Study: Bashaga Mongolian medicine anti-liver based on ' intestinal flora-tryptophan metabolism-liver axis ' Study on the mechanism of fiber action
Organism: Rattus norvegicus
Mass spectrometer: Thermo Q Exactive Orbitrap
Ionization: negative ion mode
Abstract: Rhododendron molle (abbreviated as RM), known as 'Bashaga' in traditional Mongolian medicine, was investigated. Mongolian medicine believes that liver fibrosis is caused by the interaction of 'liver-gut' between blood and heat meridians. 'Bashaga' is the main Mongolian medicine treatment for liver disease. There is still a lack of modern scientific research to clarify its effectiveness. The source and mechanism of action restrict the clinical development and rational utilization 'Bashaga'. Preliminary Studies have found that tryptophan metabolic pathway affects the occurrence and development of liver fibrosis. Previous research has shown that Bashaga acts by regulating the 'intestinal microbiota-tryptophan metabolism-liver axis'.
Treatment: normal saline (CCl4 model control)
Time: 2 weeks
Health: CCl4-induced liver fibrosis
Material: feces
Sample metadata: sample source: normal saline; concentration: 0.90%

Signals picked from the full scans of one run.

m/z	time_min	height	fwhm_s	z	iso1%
254.0340	1.48	1.2e5	8	-	-
299.0985	1.48	1.1e5	9	-	-
136.9903	1.48	1.1e5	9	-	-
252.0988	1.48	1.1e5	9	-	-
267.0988	1.48	1.1e5	9	-	-
191.0554	1.48	1.0e5	17	-	-
299.1363	1.48	1.0e5	9	-	-
239.0230	1.48	1.0e5	11	-	-
268.0497	1.48	1.0e5	13	-	-
227.1146	1.48	9.9e4	23	-	-
216.0986	1.48	9.9e4	6	-	-
186.0513	1.48	9.7e4	9	-	-
429.1245	1.48	9.6e4	11	-	-
622.0998	1.48	9.6e4	11	-	-
160.0242	1.48	9.4e4	15	-	-
174.0398	1.48	9.0e4	11	-	-
362.9897	1.48	8.8e4	11	-	-
129.0182	1.48	8.8e4	23	-	-
343.9951	1.48	8.6e4	9	-	-
189.0623	1.48	8.5e4	9	-	-
266.0342	1.48	8.5e4	11	-	-
721.2027	1.48	8.4e4	11	-	-
230.0779	1.48	8.3e4	9	-	-
267.0181	1.48	8.2e4	13	-	-
219.0506	1.48	8.2e4	9	-	-
306.0832	1.48	7.8e4	11	-	-
345.0499	1.48	7.4e4	8	-	-
308.1351	1.48	7.4e4	9	-	-
320.0079	1.48	6.7e4	15	-	-
329.0550	1.48	6.7e4	9	-	-
297.0836	1.48	6.5e4	11	-	-
313.1146	1.48	6.5e4	15	-	-
411.0234	1.48	5.9e4	11	-	-
262.0935	1.48	5.7e4	11	-	-
505.1673	1.48	5.6e4	11	-	-
401.1309	1.48	5.6e4	11	-	-
140.0342	1.48	5.6e4	13	-	-
185.0560	1.48	5.1e4	15	-	-
410.0155	1.48	5.1e4	11	-	-
409.2305	1.48	4.0e4	11	-	-
294.0293	1.48	4.0e4	15	-	-
182.0563	1.51	3.3e5	9	-	-
476.1257	1.51	3.3e5	11	-	-
238.1294	1.51	3.1e5	11	-	-
445.1315	1.51	2.6e5	13	-	-
473.1515	1.51	2.2e5	11	-	-
536.1472	1.51	1.9e5	11	-	-
243.0985	1.51	1.7e5	9	-	-
187.1080	1.51	1.6e5	11	-	-
728.2101	1.51	1.5e5	11	-	-
506.1364	1.51	1.1e5	9	-	-
337.0783	1.51	1.0e5	11	-	-
486.1577	1.51	1.0e5	6	-	-
413.1301	1.51	9.9e4	11	-	-
188.0921	1.51	9.0e4	9	-	-
485.1517	1.51	8.5e4	11	-	-
509.1276	1.51	8.2e4	11	-	-
568.1623	1.51	7.8e4	11	-	-
635.2037	1.51	7.6e4	11	-	-
335.1464	1.51	6.6e4	9	-	-
603.1782	1.51	6.1e4	11	-	-
291.9888	1.51	5.1e4	15	-	-
280.0135	1.51	5.0e4	15	-	-
248.0777	1.51	5.0e4	13	-	-
250.0391	1.51	4.7e4	9	-	-
139.0502	1.55	4.1e5	11	-	-
238.9763	1.55	6.9e4	11	-	-
214.8795	1.58	5.0e5	13	-	-
187.8603	1.58	2.5e5	11	-	-
189.8573	1.58	2.1e5	21	-	-
168.8861	1.58	2.0e5	28	-	-
191.9456	1.58	1.8e5	36	-	-
216.8762	1.58	1.5e5	6	-	-
186.8968	1.58	1.3e5	17	-	-
257.8192	1.58	1.1e5	9	-	-
255.8221	1.58	8.3e4	13	-	-
193.8149	1.58	7.8e4	30	-	-
219.8450	1.58	6.8e4	30	-	-
129.9352	1.58	6.6e4	38	-	-
289.9233	1.58	5.9e4	13	-	-
170.8833	1.58	5.8e4	25	-	-
303.9210	1.58	4.3e4	11	-	-
159.8778	1.58	3.1e4	28	-	-
209.9485	1.62	3.6e5	28	1	15
146.9649	1.62	3.3e5	32	-	-
195.9054	1.62	2.8e5	30	-	-
321.0828	1.62	9.3e4	28	-	-
287.9262	1.62	7.8e4	13	-	-
180.8303	1.62	7.7e4	34	-	-
158.9776	1.62	6.2e4	42	-	-
221.8421	1.62	4.0e4	19	-	-
105.9346	1.62	3.1e4	49	-	-
208.9359	1.66	8.0e4	32	-	-
163.8965	1.66	7.8e4	32	-	-
163.9127	1.66	6.0e4	32	-	-
244.8967	1.66	5.6e4	32	-	-
242.0781	1.66	5.4e4	15	-	-
268.5053	1.66	4.8e4	15	-	-
320.8864	1.66	4.8e4	49	-	-
192.9582	1.66	4.3e4	28	-	-
175.9679	1.66	3.6e4	21	-	-
206.8241	1.66	3.5e4	17	-	-
249.9291	1.66	3.3e4	17	-	-
201.9055	1.66	3.3e4	25	-	-
152.8937	1.66	3.1e4	11	-	-
268.8125	1.66	3.0e4	23	-	-
165.8936	1.66	2.9e4	25	-	-
199.8987	1.66	2.1e4	19	-	-
251.8458	1.69	4.2e5	28	-	-
122.8930	1.69	3.7e5	49	-	-
174.9553	1.69	3.5e5	45	-	-
205.8392	1.69	2.7e5	28	-	-
176.8361	1.69	2.7e5	32	-	-
178.8332	1.69	2.5e5	32	-	-
103.9190	1.69	2.3e5	53	-	-
125.8720	1.69	2.0e5	28	-	-
207.9181	1.69	1.6e5	34	-	-
127.8691	1.69	1.3e5	28	-	-
163.9279	1.69	1.3e5	34	-	-
124.8901	1.69	1.2e5	49	-	-
216.8804	1.69	1.0e5	25	-	-
177.8439	1.69	8.6e4	28	-	-
203.8448	1.69	8.5e4	49	-	-
217.8653	1.69	8.3e4	25	-	-
209.8333	1.69	7.9e4	25	-	-
159.8591	1.69	7.6e4	30	-	-
197.9018	1.69	7.0e4	32	-	-
198.9358	1.69	6.9e4	36	-	-
164.8352	1.69	5.3e4	32	-	-
233.8795	1.69	5.2e4	21	-	-
220.8341	1.69	5.1e4	45	-	-
187.8729	1.69	5.1e4	23	-	-
197.8891	1.69	5.1e4	30	-	-
142.8749	1.69	4.7e4	23	-	-
180.9181	1.69	4.3e4	32	-	-
257.8565	1.69	4.1e4	47	-	-
246.8863	1.69	3.9e4	30	-	-
209.9185	1.69	3.8e4	45	-	-
205.9354	1.69	3.7e4	21	-	-
341.8361	1.69	3.4e4	23	-	-
159.8859	1.69	3.4e4	25	-	-
183.9125	1.69	2.9e4	45	-	-
186.8553	1.69	2.8e4	17	-	-
197.9058	1.69	2.7e4	23	-	-
256.8462	1.69	2.3e4	19	-	-
305.8404	1.69	2.3e4	9	-	-
187.9411	1.73	1.3e5	66	-	-
224.9085	1.73	1.1e5	30	-	-
146.9604	1.73	7.0e4	62	-	-
362.8756	1.73	6.7e4	58	-	-
189.8655	1.73	6.1e4	32	-	-
182.9186	1.73	5.9e4	28	-	-
187.8499	1.73	5.3e4	30	-	-
309.8566	1.73	5.3e4	30	-	-
268.9198	1.73	5.1e4	17	-	-
185.8921	1.73	3.1e4	19	-	-
223.8715	1.73	3.0e4	6	-	-
250.8460	1.73	2.5e4	21	-	-
184.9142	1.73	2.4e4	19	-	-
155.0010	1.73	2.1e4	11	-	-
205.9024	1.73	2.0e4	23	-	-
217.9151	1.73	1.9e4	17	-	-
273.8837	1.73	1.8e4	9	-	-
276.8678	1.76	2.9e5	28	-	-
247.8923	1.76	1.7e5	28	-	-
324.8461	1.76	8.9e4	28	-	-
196.8845	1.76	8.3e4	53	-	-
206.8603	1.76	8.1e4	23	-	-
179.8410	1.76	7.8e4	23	-	-
278.8532	1.76	7.7e4	30	-	-
225.8970	1.76	7.0e4	30	-	-
226.9088	1.76	6.6e4	32	-	-
232.9390	1.76	6.4e4	19	-	-
115.0025	1.76	5.9e4	17	-	-
148.9178	1.76	5.7e4	51	-	-
180.8989	1.76	5.1e4	30	-	-
291.8838	1.76	4.6e4	32	-	-
217.8604	1.76	4.0e4	28	-	-
348.8591	1.76	3.2e4	11	-	-
327.5605	1.76	3.2e4	8	-	-
189.8699	1.76	3.1e4	23	-	-
247.8989	1.76	3.0e4	21	-	-
183.8763	1.76	2.9e4	43	-	-
194.9237	1.76	2.6e4	19	-	-
165.9080	1.76	2.6e4	23	-	-
220.8726	1.76	2.4e4	19	-	-
193.9101	1.76	2.4e4	23	-	-
223.8265	1.76	2.2e4	17	-	-
259.8559	1.76	2.2e4	17	-	-
190.9278	1.80	3.4e5	58	-	-
216.8533	1.80	2.5e5	51	-	-
207.8362	1.80	2.5e5	28	-	-
224.9210	1.80	1.5e5	30	-	-
157.8620	1.80	1.3e5	28	-	-
234.8556	1.80	1.1e5	25	-	-
161.8489	1.80	7.7e4	25	-	-
217.8537	1.80	6.7e4	47	-	-
303.0722	1.80	6.3e4	25	-	-
188.8577	1.80	6.2e4	47	-	-
241.9113	1.80	5.8e4	23	-	-
